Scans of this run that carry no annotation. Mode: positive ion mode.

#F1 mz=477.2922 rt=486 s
115.9198:32 171.1377:76 214.0309:37 253.0420:999 253.0665:65 277.7792:36 309.1050:833 365.1657:264 432.9876:40

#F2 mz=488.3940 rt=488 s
109.1014:299 123.1169:45 127.1118:622 137.1326:69 155.1429:341 183.1742:307 243.1594:80 271.1900:999 299.2213:580 327.2524:542 355.2833:113 383.3152:584 447.3437:30

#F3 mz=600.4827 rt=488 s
109.1013:677 111.0809:321 121.1015:479 123.1171:424 125.0960:306 129.0908:350 135.1170:409 145.0860:228 147.1163:243 149.1326:234 165.1276:212 173.1172:988 265.2525:306 301.2000:325 311.2578:357 339.2889:874 355.2835:210 383.3156:439 409.3297:269 411.3448:254 437.3620:999 565.4453:293

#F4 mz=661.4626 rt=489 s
109.1014:52 121.1010:12 279.1566:99 307.1877:261 327.2516:13 335.2190:107 349.1966:23 355.2841:30 383.3149:13 391.2412:34 405.2255:55 419.2769:23 433.2546:77 461.2848:33 475.3358:12 489.3531:36 503.3702:33 517.3483:12 531.3999:37 545.3817:30 573.4122:201 661.4641:999

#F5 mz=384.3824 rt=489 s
100.0762:434 107.0857:234 109.1013:636 111.0807:367 111.1170:999 114.0914:406 121.1012:616 123.1168:373 125.0961:258 125.1326:130 128.1068:205 135.1167:649 139.1117:205 142.1228:128 149.1322:412 153.1269:79 163.1479:219 177.1639:108 331.3354:129 349.3462:80 366.3722:522 384.3829:208

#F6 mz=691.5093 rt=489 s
109.1016:29 124.9997:29 184.0732:621 185.0769:96 265.1788:24 281.1351:59 283.1901:23 293.2078:54 321.2386:45 337.2343:57 351.2135:28 355.2868:20 393.2623:34 419.2766:57 421.2914:46 435.2371:22 447.3093:39 463.3071:33 575.4306:41 603.4602:182 631.4916:22 691.5105:999

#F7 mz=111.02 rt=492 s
102.9567:999

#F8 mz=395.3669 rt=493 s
105.0701:313 107.0859:308 109.1014:351 111.1168:142 117.0701:125 119.0856:148 121.1012:189 123.1169:208 131.0854:248 133.1010:507 135.1166:129 137.1326:170 145.1010:939 147.1165:595 149.1322:125 159.1166:921 161.1322:264 173.1319:297 199.1481:213 213.1634:155 255.2100:126 395.3685:999

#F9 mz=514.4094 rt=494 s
109.1013:80 111.0808:29 111.1170:41 121.1011:89 123.1170:34 135.1167:111 145.0864:26 215.1275:999 243.1588:35 247.2417:50 265.2527:121 269.1738:31 381.3002:46 409.3306:619

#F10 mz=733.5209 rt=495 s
109.1014:30 121.1014:12 123.1168:11 184.0734:52 323.1473:11 323.1828:28 335.2178:12 337.2339:10 351.2138:287 383.3129:15 435.2700:13 461.2850:13 463.3030:17 475.3338:11 477.2830:118 505.3120:27 559.4302:25 601.4476:13 617.4398:49 629.4644:20 645.4694:161 733.5202:999

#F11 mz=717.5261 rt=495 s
107.0859:11 109.1016:35 121.1013:17 123.1173:11 135.1168:13 147.1171:12 184.0731:393 185.0765:60 293.2096:60 319.2238:129 321.2396:14 335.1853:22 335.2215:14 383.3156:15 409.3315:12 419.2802:65 421.2946:41 445.2919:59 447.3083:36 601.4430:50 629.4733:200 717.5209:999

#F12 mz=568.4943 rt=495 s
109.1016:56 110.0970:39 111.0807:55 111.1168:38 120.0812:57 121.0649:120 121.1015:43 126.0914:177 133.0856:46 138.0911:999 139.0750:178 156.1017:726 165.0909:46 174.1124:296 180.0963:33 183.1010:37 252.0329:37 282.2758:32 324.9966:32 466.9566:34 550.4829:546 568.4935:349

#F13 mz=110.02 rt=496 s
101.0674:999

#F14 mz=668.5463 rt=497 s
107.0857:157 109.1016:242 119.0857:106 121.1012:214 123.1168:182 127.1115:182 133.1008:188 135.1169:197 147.1166:111 149.1325:122 151.1117:153 161.1322:132 179.1429:214 275.1996:106 277.2162:515 283.2628:109 295.2262:779 337.2733:114 339.2891:999 409.3306:128 633.5061:129 668.5401:130

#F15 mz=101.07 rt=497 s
101.0350:173 101.0713:999 101.0793:288 101.1076:155

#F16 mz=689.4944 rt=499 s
109.1015:18 279.1572:23 307.1871:143 321.2401:17 335.2187:236 351.2147:24 355.2835:33 383.3154:18 391.2448:41 405.2239:18 407.2417:11 419.2779:39 433.2542:64 447.3047:35 461.2853:96 517.3416:10 531.4018:43 559.4305:16 573.4125:50 601.4423:219 629.4713:20 689.4947:999

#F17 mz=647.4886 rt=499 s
109.1014:29 121.1013:9 123.1168:8 193.1225:12 209.0784:97 223.0941:22 237.1092:100 307.1876:26 313.2724:51 314.2769:42 335.1834:11 335.2183:230 355.2832:9 363.1768:24 377.2705:8 391.2070:33 391.2512:58 411.3484:10 439.3798:10 559.3946:104 594.5173:10 647.4823:999

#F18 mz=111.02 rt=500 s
102.9567:999

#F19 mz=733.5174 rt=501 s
109.1011:13 184.0729:13 293.2124:8 307.1888:10 323.1825:50 351.2137:377 383.3144:40 389.2284:13 463.3018:12 477.2824:125 505.3177:8 531.3989:8 559.4308:35 587.4625:11 589.4083:9 617.4401:27 631.4896:9 645.4689:227 733.5207:999

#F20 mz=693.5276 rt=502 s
109.1016:30 123.1169:11 133.0861:10 135.1166:10 239.2366:11 275.2006:10 283.1871:82 283.2625:11 311.1822:32 311.2179:209 313.2729:12 339.2496:44 355.2844:21 383.3150:66 409.2570:53 411.3481:27 413.2870:23 437.2895:127 465.3184:28 577.4449:82 605.4749:236 693.5249:999

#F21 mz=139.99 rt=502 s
116.9720:999 122.0713:223 139.9878:31

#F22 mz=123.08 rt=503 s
110.7417:28 111.5117:24 112.5592:23 123.0797:999

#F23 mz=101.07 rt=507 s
101.0349:415 101.0713:999 101.0792:208 101.1077:300

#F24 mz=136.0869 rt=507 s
107.0604:17 109.0106:21 109.0763:267 119.0607:26 136.0866:999

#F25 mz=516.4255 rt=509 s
109.1016:175 111.1170:54 123.1167:40 125.1331:29 127.1119:95 212.1121:23 215.1275:999 239.2377:39 243.1591:340 271.1904:104 303.8601:29 355.2827:38 383.3141:206 411.3464:920 476.1898:25 499.3572:85 509.1947:25

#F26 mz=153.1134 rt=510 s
107.0859:30 109.1014:23 110.0714:314 111.0441:24 111.0798:120 111.0919:295 112.0871:982 117.9596:55 125.0600:20 126.1027:21 135.1171:48 136.0869:282 153.1134:999

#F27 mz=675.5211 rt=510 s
109.1016:15 133.0862:12 211.0578:33 237.1095:96 265.1420:27 307.2616:50 308.2660:53 321.1682:14 335.2185:94 337.2343:169 339.2906:13 363.2516:14 391.2472:31 393.2657:22 419.2377:24 433.2931:45 503.3353:28 531.3672:14 545.3801:248 607.4873:11 657.5176:14 675.5147:999

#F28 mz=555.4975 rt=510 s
107.0857:376 109.1014:907 111.1169:752 119.0856:307 121.1012:395 123.1169:582 133.1012:561 135.1165:288 137.0960:332 137.1324:302 141.1270:363 147.1168:655 149.1321:328 151.1115:360 161.1321:568 163.1484:300 165.1271:323 175.1477:404 179.1433:362 189.1640:366 245.2259:999 263.2367:512

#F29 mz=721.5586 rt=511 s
107.0861:8 109.1016:35 311.1833:27 311.2180:182 313.2740:33 337.2351:18 339.2120:10 339.2502:131 383.3174:25 411.3490:42 437.2888:12 449.3251:10 464.3071:8 465.3195:196 493.3487:24 521.3777:9 549.4107:22 577.4373:12 589.4780:11 605.4750:120 633.5040:137 721.5568:999

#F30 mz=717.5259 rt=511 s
109.1014:22 123.1164:16 184.0731:19 293.2077:21 307.1869:57 309.2052:15 321.2389:22 335.2187:411 383.3148:49 411.3500:9 419.2756:63 435.2707:10 447.3065:54 461.2869:166 489.3152:33 531.3994:17 545.3801:9 559.4313:23 601.4422:62 629.4736:286 657.5035:9 717.5263:999

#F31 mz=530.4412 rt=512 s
109.1014:474 113.0963:314 123.1170:271 127.1118:482 141.1271:272 155.1427:206 227.2001:126 239.2368:124 243.1595:242 257.1743:799 271.1899:925 285.2052:782 299.2207:322 313.2371:255 327.2519:236 341.2679:200 355.2834:277 369.3000:417 383.3140:284 397.3310:470 411.3476:202 425.3617:999

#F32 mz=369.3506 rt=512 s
105.0702:135 107.0856:184 109.1014:580 111.1170:130 119.0860:127 121.1012:197 123.1170:246 133.1010:224 135.1168:544 147.1166:834 149.1322:271 161.1323:740 163.1483:143 175.1480:349 189.1636:175 201.1645:126 203.1794:130 215.1792:219 217.1947:123 243.2109:168 259.2413:181 369.3509:999

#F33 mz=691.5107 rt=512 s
109.1018:21 123.1162:12 184.0734:41 227.2001:45 253.1398:33 281.1708:61 291.1943:15 309.2029:170 337.2338:154 351.2130:18 355.2849:18 383.3148:14 407.2403:42 419.2751:17 435.2689:80 463.3018:83 491.3352:14 559.4324:52 575.4271:60 587.4651:62 603.4565:176 691.5099:999

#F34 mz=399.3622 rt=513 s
107.0860:127 109.0649:548 109.1012:352 119.0855:73 121.1013:222 123.0808:111 123.1166:199 133.1013:76 135.1165:240 145.1019:81 149.1329:97 163.1119:85 163.1477:412 173.1324:111 177.1275:509 177.1630:82 191.1783:68 199.1487:93 241.1949:106 303.3047:406 381.3502:458 399.3617:999

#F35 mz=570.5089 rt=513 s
107.0857:51 109.1013:142 121.1013:161 123.1166:70 124.0869:60 125.0964:40 135.1169:119 137.1325:64 141.1273:141 149.1324:51 153.1272:172 167.1064:35 169.1241:32 169.1586:64 183.1377:999 189.1125:39 233.2267:256 243.2099:151 251.2368:272 261.2208:220 279.2311:608 447.3459:46

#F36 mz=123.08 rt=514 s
104.0083:28 108.0562:28 123.0794:999

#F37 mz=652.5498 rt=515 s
107.0856:114 109.1014:308 121.1010:271 123.1167:213 133.1009:97 135.1167:319 147.1166:92 149.1321:127 153.1268:205 163.1479:94 169.1220:98 169.1582:141 183.1375:351 233.2260:90 243.2103:89 251.2363:215 261.2199:152 279.2311:366 337.2734:159 339.2886:999 353.2670:136 617.5126:229

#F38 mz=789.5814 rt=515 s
109.1017:17 121.1018:12 197.0785:17 223.0953:16 284.2946:38 321.2404:13 335.2209:34 337.2350:47 351.2144:50 353.2283:16 475.3388:35 491.3359:64 507.3330:17 533.3462:114 561.3685:13 615.4999:61 629.4795:14 631.4874:61 657.5002:20 673.5016:19 771.5726:15 789.5824:999

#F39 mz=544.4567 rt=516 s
109.1015:374 123.1170:73 127.1118:539 137.1323:138 155.1429:679 165.1636:37 183.1742:290 211.2054:88 299.2209:466 327.2524:999 355.2836:779 383.3150:540 411.3461:790 447.3465:39

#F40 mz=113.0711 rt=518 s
113.0597:140 113.0712:672 113.0836:146 113.0903:800 113.1075:999

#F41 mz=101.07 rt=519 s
101.0348:702 101.0713:999 101.0792:234 101.1076:576

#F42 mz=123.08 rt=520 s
100.8955:17 108.0557:26 123.0794:999

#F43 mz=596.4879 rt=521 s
107.0859:305 109.1012:201 121.1013:160 123.1167:124 127.1119:46 133.1009:41 135.1167:740 137.1326:125 145.0860:57 149.1323:44 155.1428:433 161.1327:40 165.1642:40 247.2424:42 263.2358:130 265.2517:51 297.2055:770 299.2213:999 407.3149:428 409.3316:380 491.4089:536 596.4943:141

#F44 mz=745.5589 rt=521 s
109.1015:26 293.2092:27 307.1880:11 319.2237:30 321.2395:51 335.2192:183 337.2347:75 411.3480:24 447.3054:108 461.2856:13 463.3022:43 475.3403:33 489.3170:122 517.3499:14 573.4124:25 587.4644:46 601.4402:22 613.4821:35 615.4935:51 629.4777:82 657.5073:122 745.5577:999

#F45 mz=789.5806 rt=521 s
107.0854:16 134.8280:14 160.0585:12 195.0637:17 284.2949:30 321.2397:31 335.2196:19 337.2334:21 351.2138:156 383.9331:15 475.3369:21 491.3332:30 494.5645:23 505.3122:17 533.3451:115 583.7021:16 615.4952:73 645.4761:21 673.4966:18 789.5841:999

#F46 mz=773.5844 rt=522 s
109.1016:12 181.0820:10 293.2086:20 319.2260:57 321.2406:62 335.2195:18 337.2348:36 475.3433:113 477.3536:13 491.3369:103 501.3583:39 503.3670:17 517.3577:66 529.3942:13 613.4822:64 615.4950:76 629.4722:20 641.5084:12 657.5073:63 773.5858:999

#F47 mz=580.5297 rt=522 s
119.0858:27 121.1013:30 183.8885:22 250.2525:139 262.2525:999 280.2634:115

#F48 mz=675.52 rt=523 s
109.1015:33 117.0913:12 123.1171:12 265.1784:12 285.2424:11 293.2076:91 319.2238:12 321.2397:160 337.2729:10 355.2838:96 377.2691:20 383.3160:20 393.2617:39 419.2775:103 447.3073:137 503.3710:20 515.4067:13 547.4707:33 559.4335:16 587.4633:258 615.4957:12 675.5156:999

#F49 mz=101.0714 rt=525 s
101.0349:681 101.0713:999 101.0793:258 101.1077:511

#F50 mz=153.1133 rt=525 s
101.0112:38 107.0857:23 109.0764:29 109.1016:28 110.0715:163 111.0669:22 111.0799:89 111.0918:198 112.0871:999 117.9595:60 126.1027:30 135.1170:25 136.0868:320 153.1133:719

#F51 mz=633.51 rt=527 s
133.0858:29 283.2628:257 284.2661:17 293.2082:26 313.2732:78 321.2395:357 377.2656:124 495.4391:15 633.5057:999

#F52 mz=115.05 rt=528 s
115.0500:513 115.0752:188 115.0871:283 115.0949:999 115.1231:96

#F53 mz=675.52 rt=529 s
109.1015:35 117.0914:17 123.1171:10 237.1460:28 265.1770:95 267.1200:40 271.2264:20 293.2081:508 321.2390:80 355.2852:18 383.3142:89 391.2457:25 397.2940:24 405.2988:10 411.3478:19 419.2763:273 447.3061:47 503.3700:22 559.4337:53 565.4830:30 587.4639:396 675.5159:999

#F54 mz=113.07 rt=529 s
104.8524:34 113.0711:999

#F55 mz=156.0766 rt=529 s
110.0715:999 111.0920:42 112.0869:43 113.1077:26 114.0664:230 139.0740:288 139.1225:59 156.0789:147

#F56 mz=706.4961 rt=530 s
283.2626:54 383.1413:32 439.2027:199 495.2651:999 551.3279:493 607.3898:105

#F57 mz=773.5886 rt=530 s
109.1016:16 110.0718:19 111.0926:24 319.2239:114 321.2390:67 335.2206:48 337.2339:43 339.2890:17 475.3392:128 477.3505:35 489.3156:18 491.3344:79 503.3694:37 517.3487:183 545.3796:12 571.5978:10 587.4630:17 613.4791:110 615.4990:82 641.5126:61 657.5038:36 773.5878:999

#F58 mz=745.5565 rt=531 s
207.0999:46 209.0782:25 254.9628:24 279.1568:29 307.1884:44 321.2392:26 333.1658:52 335.2184:186 337.2344:77 409.3315:55 447.3079:81 461.2864:27 463.3032:49 489.3177:129 503.3349:26 527.3705:29 615.4167:363 615.4956:59 629.4706:53 657.5013:113 677.5332:22 745.5579:999

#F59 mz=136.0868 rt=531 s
107.0607:49 109.0108:27 109.0762:331 119.0605:77 136.0867:999

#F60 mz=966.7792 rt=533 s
121.1011:35 133.0856:72 283.2632:29 309.2782:999 310.2817:702 335.2215:24 543.5375:22 655.4855:79 669.4680:33 671.4864:29 685.4647:97

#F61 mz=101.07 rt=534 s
101.0348:637 101.0713:999 101.0792:206 101.1077:424

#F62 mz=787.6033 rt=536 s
109.1014:15 121.1017:14 135.1169:13 211.1455:11 319.2263:17 321.2044:15 321.2391:136 339.2884:17 349.2030:9 467.3731:11 489.3535:180 489.4178:10 503.3360:13 505.3498:198 531.3658:54 615.4952:45 641.5112:286 643.5259:20 787.6035:999

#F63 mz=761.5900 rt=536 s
106.8574:11 109.1016:19 111.1173:11 113.0422:11 115.8613:11 151.1870:13 185.1194:16 241.8714:14 313.2748:49 321.2390:209 351.2142:27 432.0414:13 441.3570:21 463.3396:165 505.3504:247 615.4958:311 706.1398:12 718.5981:13 761.5891:999

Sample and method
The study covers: Homo sapiens, Felis catus
Mass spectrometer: qExactive
Study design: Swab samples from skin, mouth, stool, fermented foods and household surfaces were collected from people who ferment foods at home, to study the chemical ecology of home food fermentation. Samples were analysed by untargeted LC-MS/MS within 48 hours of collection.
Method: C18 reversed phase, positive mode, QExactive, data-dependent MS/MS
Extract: 70% methanol swab extract
Study: Fermentation Festival Samples GNPS
